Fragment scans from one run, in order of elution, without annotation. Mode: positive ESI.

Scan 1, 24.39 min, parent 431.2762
173.100;217
181.083;217
199.129;208
213.145;221
224.143;239
226.112;230
229.141;239
235.098;230
308.915;217
333.896;305
358.906;217
380.936;217
395.387;225
396.237;248
396.745;221
399.844;261
418.949;252
431.276;999

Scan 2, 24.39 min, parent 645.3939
205.145;326
235.150;319
239.146;404
267.147;305
389.883;375
474.837;312
508.465;333
550.995;298
552.256;326
553.186;298
572.199;390
579.883;298
580.242;390
609.793;319
609.862;333
623.411;298
643.786;375
645.394;999

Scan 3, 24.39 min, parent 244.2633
134.943;194
158.877;207
176.930;163
194.906;198
197.075;185
202.961;224
206.111;211
208.167;189
218.990;264
222.927;194
224.122;238
226.190;379
227.058;229
230.931;361
233.135;180
237.059;185
239.921;255
244.262;999

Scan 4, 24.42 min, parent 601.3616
205.142;796
219.114;837
232.123;837
232.150;756
275.169;567
311.282;661
312.704;594
391.322;715
435.243;999
449.293;594
511.055;729
514.302;553
517.368;904
555.786;783
560.789;729
565.300;567
592.608;904
599.024;553

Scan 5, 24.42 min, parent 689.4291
119.867;609
177.113;515
257.180;999
422.359;562
499.328;577
515.827;515
534.780;796
577.277;734
593.877;656
596.079;687
600.359;749
601.763;749
642.194;593
651.743;624
668.402;921
685.323;671
686.891;577
687.084;640

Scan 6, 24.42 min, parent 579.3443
129.086;662
133.088;530
249.156;806
261.110;782
291.053;758
360.856;530
428.067;530
429.817;662
435.284;650
460.920;686
477.107;542
506.955;530
533.131;566
550.333;530
554.276;650
572.404;590
576.345;734
577.353;999

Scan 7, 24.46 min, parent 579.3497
265.165;386
293.194;469
375.283;372
390.068;303
393.086;365
451.470;503
451.681;282
501.913;289
506.333;338
506.856;289
550.827;317
559.984;420
561.689;317
576.321;462
576.374;358
577.351;710
577.792;303
579.349;999

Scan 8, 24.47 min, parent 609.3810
130.054;234
177.110;234
228.144;229
231.136;312
338.234;234
387.864;251
405.262;285
457.132;251
457.885;301
465.250;251
474.309;223
482.896;318
516.170;335
517.834;262
529.921;246
535.857;279
587.333;262
609.378;999

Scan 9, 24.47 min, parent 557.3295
242.163;434
249.159;362
291.185;391
321.878;391
381.965;319
384.971;319
396.460;311
408.225;449
446.843;326
450.828;333
490.027;434
521.276;427
524.793;297
528.313;449
535.295;326
536.008;304
555.326;376
557.327;999

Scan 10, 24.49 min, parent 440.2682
209.129;411
227.982;287
305.176;330
383.977;294
391.243;294
396.828;323
396.888;287
399.856;309
411.773;360
414.895;389
417.969;441
418.706;330
429.228;323
430.233;382
437.719;411
437.927;713
438.273;529
440.267;999

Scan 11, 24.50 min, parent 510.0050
158.082;618
240.261;584
246.118;595
259.808;618
268.876;629
280.265;595
318.867;662
336.984;662
341.188;741
351.419;606
377.200;662
418.856;651
432.253;629
473.292;606
474.851;618
477.237;741
484.790;999
491.754;797

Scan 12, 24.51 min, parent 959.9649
295.815;125
339.259;312
550.768;562
611.775;125
656.270;874
680.710;125
773.270;708
787.513;396
840.320;999
843.644;354
865.318;541
880.664;812
907.646;646
915.324;957
956.554;396
958.000;624

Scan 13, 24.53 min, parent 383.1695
95.097;207
115.009;230
127.011;196
147.121;215
204.062;184
252.916;207
255.117;284
260.925;192
269.124;188
290.902;219
296.911;246
303.363;230
350.868;188
354.959;211
360.865;238
366.938;261
381.151;369
383.165;999

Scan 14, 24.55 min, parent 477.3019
133.086;252
191.123;218
217.138;292
262.836;267
264.819;297
275.853;257
341.233;228
399.150;213
403.236;302
417.138;262
420.275;262
422.720;232
434.966;277
440.783;252
449.235;223
457.240;262
463.906;242
477.304;999

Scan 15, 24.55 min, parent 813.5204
173.140;357
184.079;330
203.179;401
579.153;303
605.531;348
617.302;401
657.315;339
669.062;339
684.737;357
696.211;366
701.536;321
720.688;366
733.131;357
766.727;490
781.198;446
810.637;375
811.464;375
813.518;999

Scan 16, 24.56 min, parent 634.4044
133.086;567
151.081;567
327.202;579
352.864;641
364.124;641
497.230;703
516.316;592
536.821;604
542.201;592
551.319;703
576.633;654
585.318;579
601.384;617
609.138;592
609.340;999
609.839;654
611.375;579
631.642;765

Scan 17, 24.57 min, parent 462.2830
102.079;604
103.074;592
177.111;534
177.161;523
191.130;639
267.167;557
328.858;604
341.391;685
378.906;523
397.099;604
408.307;697
419.207;999
427.254;685
428.245;662
434.841;523
438.269;627
449.758;650
459.270;685

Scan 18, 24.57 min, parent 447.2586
117.052;250
121.024;207
131.107;233
190.831;211
253.887;198
262.134;207
289.110;233
330.986;284
349.068;198
354.356;228
359.224;258
377.734;198
389.896;250
398.761;366
423.247;220
427.912;331
428.908;241
447.261;999

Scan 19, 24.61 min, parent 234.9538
75.961;470
118.918;452
151.051;435
161.028;367
173.928;376
190.142;376
191.938;418
196.911;341
200.939;478
202.958;418
210.064;341
214.919;393
216.131;444
216.932;367
222.945;504
223.923;538
233.099;333
234.951;999

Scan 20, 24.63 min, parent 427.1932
103.077;165
109.104;205
117.056;169
171.050;187
191.080;208
213.078;172
239.133;284
247.104;345
251.087;169
272.937;201
313.897;169
356.942;205
396.016;169
399.220;208
405.270;234
412.842;194
425.234;190
427.191;999

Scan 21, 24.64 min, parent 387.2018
125.095;529
126.098;517
142.056;564
145.077;564
210.075;588
212.063;576
227.065;552
245.136;529
268.980;552
303.106;564
330.265;611
336.108;705
346.904;999
347.897;576
355.940;541
364.438;529
369.190;576
385.225;705

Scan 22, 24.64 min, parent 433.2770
95.088;293
129.070;253
162.954;356
187.090;310
204.061;258
217.164;293
229.138;551
292.115;258
347.905;304
358.224;270
363.194;287
364.878;276
368.213;281
400.166;448
430.179;299
430.219;287
431.033;304
433.275;999

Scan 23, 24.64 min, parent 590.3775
166.098;461
188.107;407
209.131;561
215.126;430
242.113;407
246.146;384
249.181;384
259.083;384
276.113;446
319.133;407
448.812;392
461.278;392
466.288;569
468.296;415
509.770;638
514.314;423
565.323;999
565.855;438

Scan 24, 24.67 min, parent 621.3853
215.132;393
217.123;344
223.126;524
233.062;418
264.027;442
271.215;483
311.121;352
336.992;434
500.809;393
503.893;491
527.344;377
536.327;377
541.076;401
564.057;360
590.355;442
602.880;393
617.814;369
621.378;999

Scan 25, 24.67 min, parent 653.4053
188.118;445
275.176;437
283.122;428
293.116;378
312.177;470
319.137;369
337.847;462
419.825;369
461.838;386
469.855;604
505.193;386
507.811;437
522.032;420
539.260;453
540.419;453
591.075;403
596.769;369
653.406;999

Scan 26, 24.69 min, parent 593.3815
50.008;342
158.092;349
177.128;355
180.108;369
199.093;309
224.108;302
231.151;416
253.162;355
263.126;369
275.172;349
328.858;442
394.720;349
415.870;329
498.946;315
557.336;309
574.390;322
590.369;309
593.381;999

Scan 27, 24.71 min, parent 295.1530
109.100;431
134.948;388
135.109;388
140.916;396
145.101;396
176.061;422
194.920;370
214.922;474
220.922;353
237.139;388
242.955;413
250.073;388
251.913;379
256.214;362
257.250;353
258.896;405
285.150;422
295.151;999

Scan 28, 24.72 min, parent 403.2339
171.094;999
194.923;577
233.078;608
236.897;680
240.948;494
242.915;453
254.121;453
259.122;515
264.915;443
276.953;515
319.371;494
349.751;474
351.374;474
362.122;464
366.327;494
366.875;464
382.212;515
388.196;536

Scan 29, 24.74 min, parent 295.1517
52.067;439
104.103;413
144.958;396
158.935;456
160.977;439
213.877;422
224.069;431
232.926;379
234.900;413
253.098;508
253.909;388
258.920;465
262.078;379
269.055;370
275.978;422
276.930;388
293.143;353
295.153;999

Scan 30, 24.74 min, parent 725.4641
127.087;365
199.101;221
221.135;161
433.254;275
501.289;305
503.121;185
530.334;197
553.547;269
623.401;245
643.938;209
644.362;180
665.962;191
700.381;293
706.742;257
715.650;263
723.443;197
723.534;197
725.465;999

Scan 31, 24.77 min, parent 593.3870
124.998;209
148.005;257
151.081;204
177.105;252
187.140;252
202.118;247
231.143;233
250.171;257
253.187;209
268.146;238
327.870;344
358.846;204
402.996;218
493.401;286
557.333;247
557.827;233
590.029;223
593.386;999

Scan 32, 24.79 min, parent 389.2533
141.051;180
223.183;228
250.152;176
260.167;195
268.263;176
274.908;183
282.126;191
290.897;434
306.914;202
309.915;210
342.890;213
344.387;232
364.918;180
365.996;247
368.179;183
370.009;180
380.773;183
389.251;999

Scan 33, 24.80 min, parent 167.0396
88.964;999
95.046;348
97.057;165
101.958;605
106.963;477
113.959;367
119.039;486
125.995;449
126.986;449
133.047;440
134.978;339
140.952;302
142.997;321
145.104;614
158.099;394

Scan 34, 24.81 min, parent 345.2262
175.078;129
179.015;138
186.922;129
194.908;152
209.128;138
233.783;166
249.059;129
257.030;155
270.992;135
282.901;158
295.042;164
297.102;141
313.894;166
316.022;201
320.961;132
334.408;155
343.148;161
345.224;999

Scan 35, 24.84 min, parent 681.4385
118.056;204
146.093;229
221.150;235
230.149;265
235.165;265
250.256;240
274.918;250
286.148;209
415.822;214
449.285;250
452.798;270
502.457;265
566.663;270
611.263;204
611.391;235
673.558;245
674.750;245
681.443;999

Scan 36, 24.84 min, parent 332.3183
112.985;136
130.049;115
181.049;139
185.092;127
201.208;181
215.885;157
219.026;136
225.246;115
229.031;112
254.077;139
260.956;115
267.765;124
270.280;112
289.119;112
294.912;142
308.915;112
327.888;133
332.316;999

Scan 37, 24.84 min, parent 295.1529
120.017;271
132.046;277
140.917;247
184.067;301
200.946;271
232.933;445
235.007;277
239.990;283
250.950;259
256.148;223
259.897;331
260.915;385
263.029;271
271.923;271
278.909;229
285.137;253
293.157;235
295.153;999

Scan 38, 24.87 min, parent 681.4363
131.077;174
197.134;208
252.994;196
381.177;187
391.212;166
395.680;208
428.775;200
487.544;191
488.998;191
573.152;200
601.119;225
623.144;179
624.728;196
629.828;272
630.202;183
645.413;170
679.386;340
681.440;999

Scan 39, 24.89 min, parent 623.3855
133.083;213
187.116;238
191.135;204
279.214;247
367.264;286
464.907;247
488.853;209
495.311;233
498.333;213
555.397;204
557.338;228
567.771;204
581.239;213
604.023;291
612.704;262
621.343;223
621.391;238
623.382;999

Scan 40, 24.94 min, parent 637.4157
191.130;187
233.136;165
255.044;209
282.056;162
290.165;162
291.206;195
294.233;184
301.913;195
455.807;206
489.258;202
540.979;165
588.100;158
591.660;180
601.870;264
602.392;180
617.384;195
629.913;187
637.416;999

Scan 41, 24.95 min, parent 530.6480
187.083;643
199.135;666
205.137;586
231.179;574
245.043;574
272.891;632
286.189;574
300.688;574
385.171;597
407.917;666
435.849;700
442.922;666
467.802;735
469.989;551
527.814;655
528.318;999
528.824;712
530.648;804

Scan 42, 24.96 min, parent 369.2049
127.011;510
145.118;323
191.961;331
233.938;374
240.819;359
260.911;345
287.044;359
290.904;374
297.905;424
305.872;453
321.065;352
330.876;381
336.857;439
348.674;374
353.203;510
354.890;597
367.274;381
369.202;999

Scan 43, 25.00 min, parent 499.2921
158.097;595
194.127;707
202.120;584
213.116;629
217.114;595
219.158;584
267.173;584
282.176;584
357.206;629
360.717;651
409.706;618
433.221;595
462.783;584
469.485;595
478.776;674
497.211;954
497.406;606
499.285;999

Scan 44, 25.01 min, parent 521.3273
129.045;198
133.082;239
147.106;231
161.119;206
180.111;210
199.138;219
209.137;244
238.145;239
253.149;223
261.140;198
349.889;215
374.883;244
449.732;190
498.495;223
499.284;644
499.783;206
502.958;202
521.330;999

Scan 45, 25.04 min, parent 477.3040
103.035;214
144.071;227
165.093;236
194.124;279
215.062;214
259.820;244
263.187;209
309.880;214
322.188;231
326.202;209
387.213;209
399.252;214
425.692;222
427.248;227
451.229;222
464.251;227
475.326;244
477.307;999

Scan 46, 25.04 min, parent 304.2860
95.088;460
118.093;467
132.943;381
185.019;402
200.096;395
227.151;345
233.901;352
237.881;395
245.900;345
257.192;424
257.253;316
262.955;316
274.121;323
279.071;388
285.012;316
302.201;697
302.241;410
304.285;999

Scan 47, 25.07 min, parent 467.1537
50.017;221
122.057;409
133.099;236
143.104;256
147.104;231
195.993;266
206.889;221
224.137;236
235.166;280
246.149;256
251.185;221
291.119;999
292.112;266
382.852;226
433.349;226
433.874;251
464.915;285
467.155;280

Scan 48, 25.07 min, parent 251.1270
97.065;230
139.077;218
148.996;185
150.978;214
175.956;210
198.920;346
201.053;222
202.112;201
209.118;302
211.106;185
216.942;278
229.085;242
232.941;230
234.020;197
234.952;999
235.946;193
235.980;189
249.081;185

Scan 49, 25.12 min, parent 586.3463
133.082;671
136.930;780
173.100;999
271.185;640
281.178;890
353.214;874
365.011;671
451.415;796
477.006;687
478.358;671
504.044;671
505.965;796
534.780;671
547.840;999
550.850;687
553.280;874
567.670;734
569.325;936

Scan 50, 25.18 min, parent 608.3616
103.073;441
143.070;401
223.174;393
255.171;488
267.163;448
423.140;362
427.853;386
441.813;378
484.891;354
501.481;338
531.360;354
535.456;354
555.776;472
563.330;401
564.789;346
584.508;346
587.449;409
608.362;999

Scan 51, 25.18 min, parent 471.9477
119.093;108
147.101;116
158.089;101
228.156;106
323.671;102
382.743;132
388.220;106
389.396;132
404.218;102
425.499;108
455.905;108
458.298;125
469.287;999
469.788;647
469.936;104
469.984;239
470.293;185
471.943;170

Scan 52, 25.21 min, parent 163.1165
92.030;466
97.956;588
100.937;466
101.041;477
119.039;611
120.046;533
122.846;511
124.847;477
128.050;999
130.045;477
133.977;466
137.058;511
138.054;577
140.054;511
142.982;644
143.983;577
146.094;466
154.952;655

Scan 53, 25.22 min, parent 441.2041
95.063;681
115.038;579
175.126;568
227.088;624
246.121;624
268.143;624
294.063;545
297.154;568
298.932;568
331.912;613
344.088;522
399.116;726
399.165;670
412.996;601
417.137;681
419.170;534
438.306;568
441.209;999

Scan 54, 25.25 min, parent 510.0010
151.083;876
163.058;753
259.808;738
271.150;861
315.171;753
347.887;722
372.676;845
394.104;769
395.427;707
411.390;692
419.764;692
452.464;707
468.903;876
471.282;738
480.466;799
487.307;692
487.873;861
491.948;999

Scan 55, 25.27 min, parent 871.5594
219.188;204
244.213;256
562.283;302
642.103;210
669.719;191
822.431;191
823.675;210
838.666;335
868.150;210
868.250;184
869.616;283
871.555;999

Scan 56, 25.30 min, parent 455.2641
60.044;652
115.008;782
209.125;767
216.131;739
219.108;999
318.884;680
329.236;652
334.834;637
341.294;709
355.902;811
357.036;739
396.677;869
416.872;695
418.746;739
433.255;637
434.247;709
451.779;753
455.261;796

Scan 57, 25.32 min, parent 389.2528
105.886;82
136.923;98
149.025;129
153.027;85
177.052;96
193.051;87
225.168;104
252.930;84
263.106;82
294.892;93
308.911;90
312.370;85
323.222;82
330.883;111
336.898;90
342.651;84
352.075;84
389.251;999

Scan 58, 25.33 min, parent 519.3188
147.101;322
152.116;442
178.112;302
211.074;309
221.143;657
252.134;369
271.280;322
306.163;362
346.867;295
349.888;309
388.851;302
484.313;335
498.501;389
499.288;369
505.268;389
507.487;496
507.998;402
519.315;999

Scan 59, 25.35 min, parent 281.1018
95.084;237
140.926;219
145.830;260
165.013;201
190.106;224
191.031;210
199.087;255
210.896;219
211.933;210
229.073;205
233.916;297
251.911;315
252.962;242
255.098;283
260.913;242
266.120;228
278.928;224
281.100;999

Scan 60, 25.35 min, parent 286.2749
85.874;293
114.095;266
150.026;250
173.129;266
179.127;299
181.059;239
182.934;250
193.037;288
204.928;299
213.090;277
221.945;250
242.918;250
244.940;250
265.073;559
268.263;999
269.269;244
277.181;244
284.176;293

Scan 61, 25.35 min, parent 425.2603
147.103;236
163.093;247
171.102;301
175.026;252
235.162;285
241.173;236
304.967;295
329.106;247
368.198;236
385.138;290
388.996;231
390.849;274
403.446;274
403.849;290
417.806;274
418.888;269
423.252;279
425.263;999

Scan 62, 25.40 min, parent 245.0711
99.095;295
153.021;295
157.969;301
161.053;314
165.020;551
173.024;314
176.930;307
179.036;423
182.055;333
184.087;352
192.934;333
208.014;333
212.150;378
219.019;301
227.064;999
230.936;295
230.961;295
245.071;628

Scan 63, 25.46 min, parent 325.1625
140.061;339
180.952;364
199.960;415
216.964;364
222.099;474
227.067;356
239.090;440
249.102;347
274.005;466
274.038;347
287.168;432
287.879;381
290.093;356
291.147;398
294.199;500
304.905;449
305.141;406
325.162;999

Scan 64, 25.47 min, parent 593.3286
110.076;97
153.099;92
203.104;104
249.068;92
249.103;94
251.086;155
297.168;154
317.132;101
319.150;999
320.155;272
321.157;118
331.144;101
335.136;118
336.875;99
414.865;109
418.714;136
591.283;161
591.336;109

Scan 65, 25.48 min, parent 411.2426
160.088;675
216.128;774
217.079;774
263.016;999
275.835;647
290.033;746
313.971;661
318.196;690
318.977;788
319.199;900
330.146;731
332.158;788
342.004;661
357.104;802
377.992;661
384.414;760
387.351;816
409.221;661

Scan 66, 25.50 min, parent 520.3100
135.089;299
136.075;294
147.101;587
239.124;277
259.115;265
275.172;277
297.167;305
369.936;288
438.888;282
475.154;294
480.552;271
484.790;265
499.001;333
499.296;339
504.133;367
507.516;327
518.243;384
520.310;999

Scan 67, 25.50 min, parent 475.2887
218.940;331
253.111;390
254.140;377
263.090;377
267.049;337
281.095;331
335.190;443
373.997;324
394.237;364
403.175;331
418.274;337
446.717;351
454.754;357
455.264;542
456.130;324
462.924;503
472.286;331
475.282;999

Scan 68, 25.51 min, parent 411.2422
153.049;426
190.100;325
194.124;375
216.133;337
245.066;662
263.096;375
283.159;388
312.936;318
313.142;535
319.197;350
320.669;344
320.894;337
331.128;312
365.692;388
382.132;369
401.781;318
408.209;407
411.242;999

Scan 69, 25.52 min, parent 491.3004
147.100;268
173.066;252
202.134;263
218.100;330
237.798;268
297.181;273
298.162;258
304.843;283
317.154;288
318.835;258
446.751;252
451.023;402
477.954;355
484.313;309
488.794;293
489.315;309
489.759;263
491.297;999

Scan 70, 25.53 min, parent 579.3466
177.116;477
180.097;458
233.066;431
263.126;550
324.104;697
396.733;504
407.162;422
433.117;458
454.250;449
523.879;477
548.841;504
554.404;504
557.286;504
563.637;578
567.363;532
574.160;440
576.861;477
579.347;999

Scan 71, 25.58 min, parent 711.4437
103.071;534
145.135;547
280.192;643
330.117;643
442.265;752
505.134;493
552.289;493
561.429;807
575.510;561
583.552;999
588.770;561
605.397;575
620.223;616
628.775;493
637.350;534
676.823;588
680.454;547
681.149;643

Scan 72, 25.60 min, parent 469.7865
87.893;322
133.086;322
193.095;393
225.117;393
245.145;342
304.964;322
333.863;348
349.197;361
361.169;316
386.060;419
396.186;458
412.475;322
426.262;380
431.271;406
433.253;309
466.765;316
468.269;348
469.787;999

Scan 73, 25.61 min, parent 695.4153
173.205;248
186.086;340
221.096;262
231.112;298
231.136;333
285.845;369
427.272;255
476.802;326
501.449;390
565.833;361
568.737;319
574.837;283
603.837;298
670.402;276
672.352;305
672.406;305
675.927;262
695.420;999

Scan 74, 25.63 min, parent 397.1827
179.095;229
180.105;268
233.744;278
251.075;249
267.046;273
287.118;234
291.043;239
299.152;219
319.201;249
320.200;258
326.166;307
331.144;219
337.205;385
376.201;234
394.167;263
394.921;317
395.235;424
397.187;999

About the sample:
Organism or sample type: Mus musculus
Acquired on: maXis
Study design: Mass spectrometry of mouse samples from a maternal immune stimulation model of autism. Samples cover feces, intestine, cecum, brain and serum, plus plant feed and control runs.
Sample: material: serum
Dataset: Autism MIA mouse model 20140808
Accession: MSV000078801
